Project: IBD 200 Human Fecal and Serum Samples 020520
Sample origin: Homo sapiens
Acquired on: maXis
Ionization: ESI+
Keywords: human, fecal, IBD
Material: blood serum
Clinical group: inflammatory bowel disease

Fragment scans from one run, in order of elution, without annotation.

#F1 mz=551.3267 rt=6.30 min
{(104.1060 999) (105.1095 120) (184.0715 110) (240.0990 43) (292.1475 50) (337.2751 34) (338.2785 36) (371.1845 41) (383.1806 38) (479.1910 45) (483.2448 84) (497.1993 52) (500.2240 30) (502.2628 53) (502.3261 139) (507.2442 69) (521.7709 123) (522.2810 104) (522.7787 62) (523.2844 32) (526.3270 178) (527.3327 43) (542.3270 39) (544.3429 34) (548.3503 32)}

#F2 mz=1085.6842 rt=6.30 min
{(104.1066 257) (520.3326 63) (542.3187 313) (543.3242 114) (544.3408 999) (545.3436 231) (546.3488 58) (558.3599 37) (566.3207 355) (567.3253 78) (568.3313 69) (569.3408 35) (647.4362 34)}

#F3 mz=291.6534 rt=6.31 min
{(67.0529 53) (79.0532 48) (81.0703 66) (86.0966 158) (91.0530 58) (93.0685 115) (95.0847 39) (98.9845 36) (104.1056 572) (105.0685 103) (112.9907 374) (118.9193 78) (124.9982 264) (130.0261 36) (131.0014 122) (136.9309 134) (139.0302 50) (149.0097 47) (154.9414 63) (162.9451 386) (166.0612 42) (180.9561 225) (181.0260 49) (184.0719 999) (192.9560 150) (198.9673 107) (208.0038 50) (210.9659 133) (216.9767 51) (222.0227 44) (228.9762 90) (236.9838 40) (240.0275 79) (240.0989 104) (254.9937 75) (258.0395 47)}

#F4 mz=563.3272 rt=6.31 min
{(86.0951 42) (104.1060 626) (105.1102 33) (184.0736 80) (507.2480 999) (508.2513 208) (527.3344 36) (533.7737 34)}

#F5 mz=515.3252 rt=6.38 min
{(104.1061 187) (123.0830 36) (146.9810 673) (184.0730 229) (313.2714 619) (335.2602 37) (459.2502 999) (460.2490 267) (493.2583 34) (502.3278 50) (512.3253 331) (512.8270 272) (513.3262 128) (515.3184 93)}

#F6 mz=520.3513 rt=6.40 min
{(86.0960 152) (104.1064 260) (124.9991 112) (146.9815 344) (164.9888 50) (184.0723 999) (185.0773 59) (258.1108 104) (313.2724 296) (314.2798 95) (459.2457 158) (502.3336 38) (503.3351 59) (518.3254 44)}

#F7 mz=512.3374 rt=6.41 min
{(80.9507 825) (281.1130 854) (381.8922 883) (433.9479 999) (509.8443 970)}

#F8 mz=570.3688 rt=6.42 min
{(86.0956 78) (104.1067 251) (105.1121 33) (124.9980 68) (146.9808 95) (184.0722 999) (185.0760 97) (385.2678 34) (509.2603 52) (552.3517 55)}

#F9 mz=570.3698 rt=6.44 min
{(86.0966 85) (104.1062 537) (124.9991 82) (184.0722 999) (185.0742 39) (552.3419 31)}

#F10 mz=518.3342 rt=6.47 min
{(86.0956 96) (104.1061 571) (105.1091 30) (146.9812 207) (184.0717 39) (313.2734 227) (314.2762 52) (459.2475 999) (460.2512 261) (461.2536 37) (478.3285 56)}

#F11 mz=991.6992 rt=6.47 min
{(104.1066 85) (184.0714 31) (496.3398 999) (497.3440 237) (498.3446 38)}

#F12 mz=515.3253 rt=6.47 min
{(86.0957 54) (104.1061 732) (105.1096 33) (146.9808 57) (313.2729 99) (459.2480 999) (460.2526 151) (478.2619 38) (478.3298 134) (485.7759 76) (486.2776 44)}

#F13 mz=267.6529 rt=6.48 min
{(86.0956 260) (104.1059 888) (105.1100 52) (109.0992 30) (112.9903 604) (113.9934 58) (118.9200 129) (124.9985 332) (131.0003 133) (135.9236 78) (136.9308 378) (139.0302 130) (148.0339 30) (149.0121 60) (149.0345 32) (154.9399 121) (162.9458 431) (163.0125 50) (166.0611 86) (172.9511 37) (180.9568 260) (184.0722 999) (192.9572 175) (196.9495 35) (198.9669 162) (208.0070 48) (210.9658 131) (216.9773 47) (226.0161 32) (228.9757 63) (240.0312 36) (240.0956 48) (258.0422 33)}

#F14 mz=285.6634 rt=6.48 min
{(86.0959 132) (95.0854 36) (98.9770 38) (104.1066 323) (105.1081 35) (107.0858 32) (112.9906 424) (118.9198 67) (124.9999 124) (130.9998 85) (135.9205 34) (136.9303 152) (150.0371 31) (154.9414 64) (158.0371 49) (162.9459 273) (163.0132 37) (166.0562 65) (178.9426 42) (180.9552 157) (181.0268 65) (184.0720 999) (185.0775 65) (186.0778 43) (192.9577 77) (198.9683 78) (208.0021 44) (210.9711 74) (216.9742 51) (228.9749 52) (236.9821 87) (240.0889 31) (244.0236 31) (254.9935 50) (259.1375 56)}

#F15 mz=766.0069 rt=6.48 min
{(104.1060 428) (105.1103 74) (459.2486 85) (496.3389 72) (497.3379 32) (515.3110 77) (515.8168 70) (518.3208 999) (519.3241 232) (520.3257 44) (762.9777 346) (763.4791 445) (763.9835 165) (764.4866 84)}

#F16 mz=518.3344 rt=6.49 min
{(86.0953 100) (104.1059 545) (105.1100 39) (146.9806 205) (184.0722 66) (313.2726 221) (314.2757 59) (415.2208 31) (459.2476 999) (460.2515 232) (461.2532 35) (478.3293 34)}

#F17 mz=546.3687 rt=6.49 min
{(86.0955 63) (104.1061 312) (124.9983 53) (184.0723 999) (185.0752 64) (528.3443 44)}

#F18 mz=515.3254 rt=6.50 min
{(104.1059 570) (105.1095 34) (146.9804 76) (313.2744 87) (459.2483 999) (460.2523 146) (478.3300 56) (486.2824 36)}

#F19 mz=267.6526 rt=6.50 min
{(56.9651 65) (71.0852 63) (86.0957 316) (95.0861 45) (104.1066 663) (105.1079 40) (112.9911 511) (118.9222 76) (124.9992 189) (131.0018 201) (135.9218 47) (136.9300 201) (139.0274 42) (154.9419 151) (158.0403 37) (162.9452 224) (163.0151 47) (166.0636 34) (175.1125 32) (178.9416 32) (180.9576 266) (184.0721 999) (185.0738 52) (192.9589 95) (198.9669 111) (208.0058 45) (210.9688 121) (214.9619 36) (216.9764 75) (222.0174 40) (228.9769 82) (240.0237 41) (258.0402 51)}

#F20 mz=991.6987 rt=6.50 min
{(104.1055 208) (184.0721 89) (269.9732 43) (496.3411 999) (497.3460 224) (515.3200 32) (518.3201 53) (519.3174 34) (568.3463 34) (599.4393 69) (644.0286 33)}

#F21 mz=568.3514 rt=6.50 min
{(86.0956 94) (104.1062 652) (105.1097 46) (124.9971 56) (146.9807 206) (184.0720 385) (363.2883 154) (465.2326 45) (509.2646 999) (510.2658 251)}

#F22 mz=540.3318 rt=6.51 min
{(104.1064 999) (105.1095 54) (133.0859 70) (184.0757 103) (240.0982 51) (293.1514 74) (302.0748 106) (339.1986 51) (437.2065 72) (438.1960 51) (478.3299 87) (481.2423 49) (485.2625 84) (496.3410 51) (497.2729 59) (502.3004 78) (509.2624 65) (510.7889 100) (511.2853 119) (528.3454 103) (529.3565 68) (530.3517 53) (537.2621 49)}

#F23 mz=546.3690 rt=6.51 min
{(86.0958 73) (104.1063 351) (124.9988 67) (184.0723 999) (185.0758 61) (258.1082 33) (528.3433 41)}

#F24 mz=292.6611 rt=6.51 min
{(86.0953 176) (91.0526 118) (93.0676 134) (104.1061 425) (112.9910 383) (124.9983 62) (131.0000 161) (136.9324 81) (149.0316 56) (158.0397 87) (162.9458 168) (163.9595 49) (166.0638 81) (180.9574 108) (181.0270 71) (184.0716 999) (188.9505 51) (192.9553 243) (196.9502 52) (198.9667 50) (206.9295 45) (210.9635 98) (216.1230 43) (222.0222 73) (224.1004 55) (226.0181 64) (228.9788 49) (237.9878 44) (240.0272 43) (240.1013 107) (254.1084 66) (259.0556 43)}

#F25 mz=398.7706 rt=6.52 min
{(86.0960 174) (124.9992 82) (131.0016 61) (163.0150 101) (167.0468 47) (180.9590 63) (195.1415 46) (295.1932 100) (319.1944 631) (320.2006 165) (323.1819 60) (331.2158 132) (337.2040 999) (338.2100 228) (341.1946 62) (355.2196 88) (379.3172 131) (380.3141 46)}

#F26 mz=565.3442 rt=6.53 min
{(89.0574 43) (104.1056 350) (105.1115 44) (184.0733 100) (240.1017 50) (364.3032 44) (381.6787 40) (395.0881 44) (499.2160 44) (509.1965 55) (509.2628 999) (510.2707 412) (563.2625 50) (563.3582 97) (565.3372 51)}

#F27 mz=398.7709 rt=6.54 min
{(86.0951 107) (163.0142 54) (295.1964 67) (311.1898 79) (313.2027 62) (319.1932 880) (320.1938 149) (331.2158 63) (337.2031 999) (338.2095 350) (339.2151 52) (379.3090 81)}

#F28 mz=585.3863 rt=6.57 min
{(133.0840 999) (525.1867 666) (558.7758 534) (583.3529 913)}

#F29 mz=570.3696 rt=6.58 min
{(86.0949 74) (104.1062 329) (124.9988 52) (184.0725 999) (185.0746 85)}

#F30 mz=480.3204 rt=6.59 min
{(67.0536 69) (69.0688 48) (95.0883 49) (97.1046 55) (98.9820 73) (149.1299 58) (155.0100 39) (216.0589 37) (247.2439 41) (265.2548 59) (307.2567 39) (308.2931 216) (309.2906 50) (339.2876 999) (340.2944 304) (478.3282 58)}

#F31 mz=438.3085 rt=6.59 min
{(97.9937 46) (98.0965 56) (266.2842 999) (267.2889 141) (284.2905 144) (285.2931 42) (364.2634 45) (420.2832 54)}

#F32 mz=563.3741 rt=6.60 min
{(104.1073 887) (457.2130 749) (560.3632 999)}

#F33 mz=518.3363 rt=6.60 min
{(81.0685 38) (86.0946 86) (97.0994 30) (104.1062 190) (124.9985 102) (184.0724 999) (185.0720 40) (258.1067 39) (339.2904 68) (459.2509 48) (504.3413 41)}

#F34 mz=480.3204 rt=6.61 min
{(86.0954 184) (93.0717 52) (104.1063 999) (109.0995 61) (111.1169 91) (124.9991 280) (184.0728 720) (308.2962 72) (339.2903 510) (340.2990 165) (435.2368 49) (464.3557 46)}

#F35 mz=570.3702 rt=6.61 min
{(104.1059 402) (105.1101 48) (136.9210 46) (146.9847 61) (184.0718 999) (185.0755 63) (258.1093 56) (276.0961 48) (477.2606 48) (509.2670 144)}

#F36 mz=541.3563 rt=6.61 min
{(86.0948 84) (104.1064 532) (146.9814 41) (184.0740 50) (339.2903 60) (485.2651 999) (486.2698 218) (504.3402 44)}

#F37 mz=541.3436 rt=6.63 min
{(86.0975 51) (104.1068 669) (105.1095 41) (184.0747 60) (339.2935 58) (485.2677 999) (486.2693 174) (504.3480 79) (511.7961 45) (512.2962 43) (541.3357 199)}

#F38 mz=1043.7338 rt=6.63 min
{(104.1073 209) (184.0732 41) (504.3481 33) (522.3590 999) (523.3620 238) (524.3749 40) (544.3436 66) (625.4584 38)}

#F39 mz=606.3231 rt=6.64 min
{(86.0967 55) (89.0566 95) (104.1072 999) (105.1087 54) (138.1043 51) (162.9459 57) (180.9548 59) (184.0738 60) (236.9827 102) (300.0602 53) (336.0934 64) (339.2228 134) (430.0345 49) (445.2016 183) (457.2052 197) (463.2261 48) (475.2105 205) (485.2671 212) (486.2676 216) (501.2333 143) (504.2788 309) (505.2780 124) (508.7567 144) (509.2515 49) (544.3392 104) (545.3374 76) (560.3046 340) (561.3057 104)}

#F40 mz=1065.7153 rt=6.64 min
{(104.1065 597) (105.1087 48) (485.2729 97) (522.3624 90) (544.3416 999) (545.3461 266) (546.3469 100) (1063.2010 41)}
